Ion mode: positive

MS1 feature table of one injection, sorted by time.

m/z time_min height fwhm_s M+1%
524.499 17.38 5.0e1 11 -
686.628 17.38 4.9e1 6 -
599.525 17.38 4.7e1 3 -
702.665 17.38 4.6e1 6 -
715.637 17.38 3.6e1 7 -
419.311 17.38 2.8e1 5 -
579.558 17.39 5.8e1 4 -
649.628 17.39 5.8e1 6 -
549.493 17.39 4.3e1 4 -
712.651 17.39 4.2e1 13 -
708.722 17.39 3.1e1 7 -
313.238 17.39 2.6e1 6 -
484.475 17.39 2.1e1 3 -
226.950 17.39 2.1e1 10 -
690.665 17.39 6.3e1 3 -
616.560 17.39 6.3e1 7 -
581.565 17.39 5.7e1 6 -
617.552 17.39 5.6e1 7 -
510.475 17.39 3.3e1 5 -
443.332 17.39 3.3e1 3 -
371.267 17.39 2.5e1 5 -
528.406 17.39 2.4e1 5 -
739.657 17.39 2.4e1 4 -
485.373 17.39 1.9e1 3 -
538.514 17.40 6.6e1 6 -
653.592 17.40 5.2e1 5 -
357.260 17.40 3.7e1 7 -
547.475 17.40 3.1e1 4 -
507.462 17.40 2.7e1 4 -
509.468 17.40 2.3e1 5 -
136.020 17.40 1.5e1 6 -
615.540 17.41 5.5e1 6 -
519.454 17.41 2.6e1 4 -
495.455 17.41 2.2e1 3 -
652.647 17.42 7.3e1 8 -
672.614 17.42 6.8e1 6 -
628.566 17.42 6.0e1 5 -
718.672 17.42 5.5e1 5 -
732.678 17.42 4.7e1 5 -
625.619 17.42 4.1e1 4 -
611.499 17.42 2.4e1 5 -
642.575 17.43 5.5e1 8 -
722.697 17.43 4.9e1 7 -
570.469 17.43 4.1e1 6 -
710.657 17.43 3.8e1 4 -
217.104 17.43 3.3e1 9 -
571.476 17.43 3.2e1 5 -
103.955 17.43 2.5e1 4 -
860.660 17.43 1.7e1 5 -
514.527 17.43 1.6e1 4 -
588.529 17.44 6.3e1 11 -
591.551 17.44 5.3e1 7 -
587.519 17.44 4.6e1 8 -
697.622 17.44 3.8e1 8 -
366.325 17.44 1.6e1 3 -
621.581 17.45 7.2e1 4 -
538.523 17.45 5.5e1 6 -
735.697 17.45 3.3e1 7 -
701.655 17.45 3.2e1 3 -
623.601 17.45 6.7e1 16 -
658.612 17.45 5.8e1 3 -
704.675 17.45 5.5e1 4 -
579.547 17.45 5.4e1 4 -
675.635 17.45 5.2e1 5 -
659.591 17.45 5.2e1 7 -
656.593 17.45 4.9e1 6 -
537.503 17.45 4.6e1 11 -
706.701 17.45 4.6e1 6 -
521.459 17.45 3.7e1 9 -
508.477 17.45 3.5e1 7 -
528.415 17.45 2.3e1 5 -
633.604 17.46 7.0e1 5 -
630.577 17.46 6.0e1 13 -
671.606 17.46 4.7e1 4 -
549.501 17.46 4.4e1 7 -
726.659 17.46 3.8e1 7 -
401.283 17.46 3.6e1 6 -
684.179 17.46 2.6e1 4 -
541.540 17.46 2.5e1 3 -
547.485 17.47 4.1e1 6 -
304.968 17.47 1.3e1 7 -
661.619 17.48 6.2e1 12 -
692.651 17.48 5.7e1 4 -
553.525 17.48 5.3e1 3 -
535.485 17.48 4.6e1 7 -
546.476 17.48 3.8e1 13 -
518.454 17.48 2.5e1 2 -
698.202 17.48 2.3e1 4 -
526.412 17.48 1.8e1 4 -
603.548 17.49 6.8e1 6 -
628.560 17.49 6.2e1 14 -
712.638 17.49 4.2e1 9 -
639.640 17.49 3.5e1 6 -
273.166 17.49 2.7e1 8 -
391.283 17.49 2.5e1 8 -
513.505 17.49 1.7e1 6 -
686.181 17.49 1.5e1 4 -
645.589 17.50 5.6e1 6 -
707.500 17.50 3.0e1 5 -
478.425 17.50 1.6e1 9 -
676.637 17.50 6.5e1 5 -
540.535 17.50 5.3e1 11 -
793.549 17.50 5.2e1 3 -
613.524 17.50 4.5e1 6 -
583.591 17.50 3.1e1 4 -
514.514 17.50 2.6e1 5 -
727.632 17.50 2.6e1 5 -
751.699 17.50 2.3e1 5 -
698.214 17.50 2.1e1 5 -
182.189 17.51 6.7e1 18 -
576.530 17.51 6.6e1 13 -
595.574 17.51 6.1e1 13 -
631.570 17.51 6.0e1 15 -
690.663 17.51 5.3e1 7 -
685.633 17.51 3.3e1 4 -
742.483 17.51 3.2e1 5 -
520.466 17.51 2.7e1 6 -
614.452 17.51 2.1e1 5 -
602.547 17.52 6.1e1 7 -
633.581 17.52 6.0e1 7 -
686.631 17.52 5.3e1 8 -
760.683 17.52 3.6e1 7 -
653.665 17.52 2.8e1 5 -
694.666 17.53 6.3e1 5 -
538.514 17.53 6.0e1 17 56
684.603 17.53 5.7e1 7 -
549.494 17.53 5.7e1 7 -
600.530 17.53 5.2e1 10 -
765.517 17.53 4.2e1 4 -
586.507 17.53 3.9e1 5 -
512.508 17.53 3.4e1 15 -
399.292 17.53 2.6e1 5 -
498.377 17.53 1.8e1 6 -
875.676 17.53 1.4e1 5 -
680.660 17.54 6.2e1 5 -
579.543 17.54 5.7e1 4 -
561.500 17.54 4.8e1 3 -
641.575 17.54 4.8e1 4 -
357.255 17.54 4.6e1 31 -
545.449 17.54 3.7e1 4 -
738.678 17.54 3.1e1 5 -
639.553 17.54 2.9e1 5 -
695.493 17.54 2.9e1 4 -
521.475 17.54 2.6e1 4 -
558.491 17.54 2.4e1 8 -
503.425 17.54 1.9e1 2 -
495.453 17.54 1.7e1 8 -
649.617 17.55 7.2e1 5 -
562.512 17.55 6.7e1 13 -
582.570 17.55 6.6e1 4 -
617.567 17.55 5.2e1 7 -
217.103 17.55 3.8e1 8 -
526.523 17.55 3.7e1 7 -
570.461 17.55 2.8e1 5 -
454.377 17.55 1.7e1 5 -
607.578 17.56 6.8e1 25 -
615.533 17.56 5.3e1 8 -
716.671 17.56 3.8e1 4 -
687.639 17.56 3.5e1 4 -
527.525 17.56 2.4e1 5 -
590.553 17.56 6.6e1 4 -
651.623 17.56 5.8e1 4 -
718.678 17.56 5.7e1 6 -
705.544 17.56 4.4e1 4 -
584.594 17.56 3.8e1 4 -
612.626 17.56 3.6e1 5 -
112.087 17.56 3.3e1 6 -
547.470 17.56 3.1e1 5 -
466.421 17.56 1.9e1 4 -
601.513 17.57 5.8e1 15 -
688.642 17.57 5.8e1 5 -
717.640 17.57 4.9e1 6 -
548.499 17.57 4.8e1 4 -
528.537 17.57 2.1e1 4 -
619.570 17.58 6.4e1 4 -
548.510 17.58 5.3e1 5 -
579.552 17.58 4.2e1 3 -
685.421 17.58 4.1e1 4 -
557.443 17.58 3.6e1 6 -
498.485 17.58 2.4e1 5 -
102.088 17.58 2.1e1 6 -
773.640 17.58 2.0e1 4 -
128.141 17.59 6.5e1 4 -
560.506 17.59 4.5e1 5 -
539.517 17.59 3.2e1 4 -
116.109 17.59 2.8e1 6 -
540.529 17.60 5.7e1 15 -
102.126 17.60 4.8e1 8 -
750.697 17.60 3.8e1 5 -
304.972 17.60 2.8e1 5 -
313.230 17.60 2.3e1 6 -
105.953 17.61 7.1e1 7 -
158.964 17.61 4.3e1 6 -
406.319 17.61 3.5e1 14 -
671.614 17.61 3.3e1 4 -
708.497 17.61 4.9e1 3 -
704.669 17.61 4.3e1 3 -
600.540 17.61 4.3e1 3 -
401.284 17.61 4.2e1 16 -
685.438 17.61 4.2e1 4 -
116.103 17.61 1.9e1 4 -
469.926 17.61 1.6e1 3 -
226.950 17.62 6.0e1 8 -
554.545 17.62 4.9e1 3 -
730.661 17.62 3.7e1 5 -
473.338 17.62 2.0e1 8 -
630.567 17.63 6.3e1 4 -
265.962 17.63 6.2e1 7 -
565.531 17.63 5.5e1 6 -
659.603 17.63 5.4e1 5 -
141.137 17.63 3.9e1 7 -
129.989 17.63 3.9e1 11 -
637.614 17.64 6.3e1 5 -
658.590 17.64 6.0e1 3 -
641.566 17.64 4.7e1 6 -
551.506 17.64 4.3e1 7 -
685.619 17.64 4.1e1 6 -
484.485 17.64 1.6e1 3 -
524.496 17.65 5.6e1 11 -
691.503 17.65 4.1e1 5 -
102.092 17.65 2.2e1 5 -
380.330 17.65 2.0e1 8 -
566.543 17.66 7.1e1 3 -
688.647 17.66 6.3e1 4 -
643.572 17.66 5.4e1 23 -
642.577 17.66 5.3e1 3 -
722.699 17.66 4.7e1 7 -
617.557 17.67 6.0e1 6 -
577.519 17.67 5.8e1 7 -
691.652 17.67 4.4e1 3 -
707.658 17.67 4.3e1 2 -
599.506 17.67 4.0e1 6 -
613.533 17.67 3.8e1 7 -
685.413 17.67 3.1e1 5 -
532.470 17.67 3.1e1 4 -
399.311 17.67 2.4e1 5 -
273.160 17.67 2.4e1 6 -
492.441 17.67 2.4e1 5 -
768.704 17.67 2.2e1 4 -
771.631 17.67 1.7e1 5 -
579.551 17.67 6.1e1 5 -
550.516 17.67 5.9e1 4 -
545.464 17.67 3.8e1 5 -
512.500 17.67 3.6e1 11 -
506.450 17.67 2.6e1 9 -
519.448 17.67 2.6e1 5 -
513.413 17.67 2.1e1 3 -
782.693 17.67 2.0e1 5 -
500.504 17.67 1.9e1 5 -
616.565 17.68 6.7e1 9 -
579.538 17.68 6.4e1 5 -
536.499 17.68 6.0e1 8 -
640.596 17.68 5.8e1 8 -
614.530 17.68 5.2e1 4 -
677.653 17.68 5.0e1 6 -
699.620 17.68 3.8e1 6 -
709.489 17.68 2.9e1 4 -
505.431 17.68 2.4e1 7 -
480.444 17.68 2.1e1 6 -
619.416 17.68 1.8e1 5 -
602.535 17.69 6.1e1 6 -
548.501 17.69 5.5e1 10 -
588.536 17.69 5.2e1 11 -
573.499 17.69 4.5e1 3 -
682.616 17.69 4.5e1 5 -
522.488 17.69 4.3e1 15 -
663.448 17.69 4.0e1 5 -
683.607 17.69 3.7e1 3 -
555.431 17.69 1.7e1 4 -
590.542 17.70 7.3e1 14 -
565.531 17.70 6.1e1 7 -
562.520 17.70 5.6e1 4 -
702.647 17.70 4.8e1 5 -
559.484 17.70 3.8e1 10 -
510.494 17.70 3.7e1 7 -
570.454 17.70 3.2e1 6 -
667.665 17.70 3.1e1 4 -
758.727 17.70 3.0e1 3 -
503.417 17.70 2.1e1 3 -
635.605 17.71 7.0e1 5 -
564.540 17.71 6.7e1 3 -
672.625 17.71 5.8e1 6 -
690.657 17.71 5.8e1 5 -
551.522 17.71 5.4e1 5 -
673.615 17.71 4.9e1 5 -
546.485 17.71 4.7e1 7 -
539.514 17.71 3.9e1 7 -
694.482 17.71 3.9e1 9 -
479.416 17.71 1.8e1 5 -
621.405 17.71 1.5e1 4 -
659.592 17.72 6.6e1 11 -
522.493 17.72 4.4e1 3 -
341.255 17.72 1.7e1 4 -
637.623 17.72 7.0e1 5 -
616.554 17.72 6.8e1 17 -
719.542 17.72 5.0e1 4 -
549.493 17.72 4.5e1 10 -
586.524 17.72 4.1e1 6 -
708.488 17.72 3.3e1 3 -
173.197 17.72 1.3e1 5 -
552.531 17.73 7.1e1 7 -
576.531 17.73 6.9e1 9 -
657.588 17.73 6.6e1 21 -
658.607 17.73 6.3e1 12 -
568.571 17.73 6.1e1 5 -
567.552 17.73 5.5e1 9 -
710.644 17.73 3.6e1 2 -
497.473 17.73 2.2e1 4 -
158.963 17.73 2.1e1 3 -
688.639 17.74 5.7e1 4 -
692.660 17.74 5.7e1 3 -
574.513 17.74 5.0e1 4 -
560.494 17.74 5.0e1 5 -
537.494 17.74 4.8e1 5 -
573.487 17.74 4.6e1 5 -
519.444 17.74 4.1e1 5 -
669.602 17.74 3.9e1 5 -
406.323 17.74 2.8e1 4 -
713.656 17.74 2.7e1 6 -
494.463 17.74 2.4e1 5 -
562.513 17.75 6.6e1 6 -
602.546 17.75 6.4e1 5 -
675.637 17.75 6.1e1 4 -
629.551 17.75 5.2e1 5 -
670.604 17.75 5.2e1 6 -
685.612 17.75 4.4e1 5 -
573.500 17.75 3.8e1 5 -
736.674 17.75 3.8e1 5 -
591.543 17.76 7.1e1 21 -
661.616 17.76 6.6e1 8 -
637.610 17.76 6.4e1 3 -
645.591 17.76 6.3e1 12 -
685.627 17.76 4.6e1 5 -
547.488 17.76 3.4e1 2 -
492.437 17.76 2.3e1 4 -
696.466 17.76 1.9e1 4 -
605.562 17.77 7.2e1 4 -
550.512 17.77 6.9e1 6 -
581.555 17.77 6.7e1 6 -
579.540 17.77 6.4e1 5 -
615.536 17.77 6.0e1 9 -
589.531 17.77 5.5e1 4 -
526.517 17.77 5.4e1 8 -
528.411 17.77 3.9e1 5 -
585.503 17.77 3.9e1 5 -
730.694 17.77 3.8e1 5 -
545.468 17.77 3.7e1 4 -
511.489 17.77 2.8e1 7 -
527.419 17.77 2.2e1 5 -
617.552 17.77 6.2e1 2 -
642.568 17.77 5.3e1 5 -
700.645 17.77 4.7e1 4 -
561.496 17.77 4.5e1 6 -
682.653 17.77 4.5e1 4 -
385.289 17.77 2.7e1 10 -
746.565 17.77 2.5e1 4 -
497.460 17.77 2.1e1 2 -
875.683 17.77 1.9e1 5 -
566.541 17.78 7.0e1 4 -
672.617 17.78 5.6e1 5 -
644.600 17.80 6.5e1 3 -
639.630 17.80 4.1e1 4 -
484.816 17.81 7.1e1 3 -
446.786 17.81 5.4e1 2 -
482.810 17.81 5.1e1 4 -
731.595 17.81 2.8e1 4 -
422.790 17.82 4.5e1 2 -
201.975 17.83 6.7e1 4 -
137.964 17.83 5.7e1 3 -
190.985 17.83 2.9e1 4 -
108.961 17.83 2.2e1 4 -
127.965 17.83 1.9e1 4 -
239.887 17.84 7.1e1 7 -
159.964 17.84 4.5e1 4 -
475.715 17.84 3.4e1 4 -
399.801 17.84 3.1e1 4 -
487.713 17.84 2.0e1 4 -
460.713 17.84 1.9e1 3 -
225.898 17.84 1.9e1 2 -
130.006 17.85 2.5e1 7 -
479.719 17.85 1.9e1 6 -
114.971 17.86 3.4e1 4 -
214.892 17.86 2.8e1 5 -
359.807 17.86 1.6e1 2 -
254.912 17.87 6.8e1 5 -
425.762 17.87 5.0e1 6 -
354.830 17.87 3.9e1 4 -
313.809 17.88 7.4e1 5 -
353.829 17.88 5.3e1 5 -
354.835 17.88 4.7e1 4 -
212.881 17.88 2.9e1 4 -
525.675 17.88 1.8e1 5 -
139.468 17.88 1.5e1 5 -
341.804 17.88 5.6e1 3 -
174.953 17.89 4.8e1 4 -
133.929 17.89 3.8e1 3 -
217.860 17.89 3.0e1 6 -
421.786 17.91 2.4e1 4 -
434.708 17.91 2.2e1 6 -
102.014 17.92 1.9e1 6 -
